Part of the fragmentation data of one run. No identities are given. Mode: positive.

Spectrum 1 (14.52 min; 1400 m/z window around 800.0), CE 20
124.0947 100
124.1029 71

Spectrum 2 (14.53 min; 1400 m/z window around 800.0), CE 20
124.0971 100

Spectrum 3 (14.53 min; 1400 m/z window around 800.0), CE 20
124.0988 100

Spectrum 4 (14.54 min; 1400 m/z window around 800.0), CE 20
124.0968 100

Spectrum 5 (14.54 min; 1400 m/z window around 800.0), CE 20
124.0950 100

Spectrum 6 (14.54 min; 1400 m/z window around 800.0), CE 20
124.0970 100

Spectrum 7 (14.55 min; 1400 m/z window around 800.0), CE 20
124.0962 100

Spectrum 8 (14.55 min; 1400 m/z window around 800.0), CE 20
124.0982 100

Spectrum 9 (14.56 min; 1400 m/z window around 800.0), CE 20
124.1029 100
124.0966 82
124.0879 38

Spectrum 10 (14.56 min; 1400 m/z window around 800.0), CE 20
124.0991 100

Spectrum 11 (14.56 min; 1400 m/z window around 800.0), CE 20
124.0986 100

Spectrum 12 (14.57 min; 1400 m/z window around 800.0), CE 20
124.0970 100
124.0880 60

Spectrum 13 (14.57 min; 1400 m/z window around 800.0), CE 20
124.0932 100
124.1014 87

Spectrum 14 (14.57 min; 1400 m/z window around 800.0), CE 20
124.0972 100

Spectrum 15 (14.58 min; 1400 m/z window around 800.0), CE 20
124.1013 100
124.0947 95

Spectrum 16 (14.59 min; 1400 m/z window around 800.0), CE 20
124.0956 100

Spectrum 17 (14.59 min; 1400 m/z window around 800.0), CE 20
124.0944 100
124.1028 66
398.2590 26
398.2762 14

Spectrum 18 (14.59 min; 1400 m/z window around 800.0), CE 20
124.0987 100
124.0923 92

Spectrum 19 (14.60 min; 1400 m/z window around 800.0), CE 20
124.0988 100

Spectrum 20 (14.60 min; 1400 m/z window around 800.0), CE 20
124.0984 100

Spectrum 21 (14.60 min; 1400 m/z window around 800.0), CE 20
124.0932 100

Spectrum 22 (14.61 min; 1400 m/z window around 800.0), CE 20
124.0960 100

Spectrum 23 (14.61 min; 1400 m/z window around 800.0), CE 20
124.0993 100

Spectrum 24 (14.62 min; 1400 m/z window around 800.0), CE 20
124.0968 100

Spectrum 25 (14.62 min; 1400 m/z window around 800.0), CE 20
124.0983 100

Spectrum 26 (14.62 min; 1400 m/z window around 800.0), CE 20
124.0966 100
124.0880 50

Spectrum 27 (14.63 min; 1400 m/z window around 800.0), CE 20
124.0984 100

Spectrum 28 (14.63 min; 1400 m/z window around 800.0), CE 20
124.0978 100

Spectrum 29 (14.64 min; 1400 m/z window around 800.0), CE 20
124.0987 100

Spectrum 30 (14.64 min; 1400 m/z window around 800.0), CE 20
124.0978 100
124.0879 56

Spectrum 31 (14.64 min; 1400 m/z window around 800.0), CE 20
124.0955 100
124.1012 99

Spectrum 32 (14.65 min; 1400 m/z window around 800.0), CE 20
124.0983 100

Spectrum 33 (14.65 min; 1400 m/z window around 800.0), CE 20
124.0989 100

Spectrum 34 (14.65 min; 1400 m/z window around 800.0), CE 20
124.0992 100
124.0876 74

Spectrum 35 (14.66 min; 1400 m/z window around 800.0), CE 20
124.0979 100

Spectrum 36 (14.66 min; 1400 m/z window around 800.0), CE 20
124.0968 100

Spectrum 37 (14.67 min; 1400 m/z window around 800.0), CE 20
124.0981 100

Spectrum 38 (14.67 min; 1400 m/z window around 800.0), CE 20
124.0976 100

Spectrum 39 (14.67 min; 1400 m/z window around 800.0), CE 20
124.0951 100
124.1014 99

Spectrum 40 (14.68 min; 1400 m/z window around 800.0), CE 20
124.0981 100

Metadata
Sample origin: Centella asiatica
Instrument: Waters Synapt-XS
Treatment: white LED light
Callus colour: purple
Material: callus
Method: HSS T3 C18 reversed phase, positive ESI, Synapt XS
Extract: methanol
Sample: sample source: Centella callus
Data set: Reprogramming the metabolome of Centella asiatica (L.) Urban callus: Profiling of newly synthesized cryptic anthocyanins triggered by LED light exposure
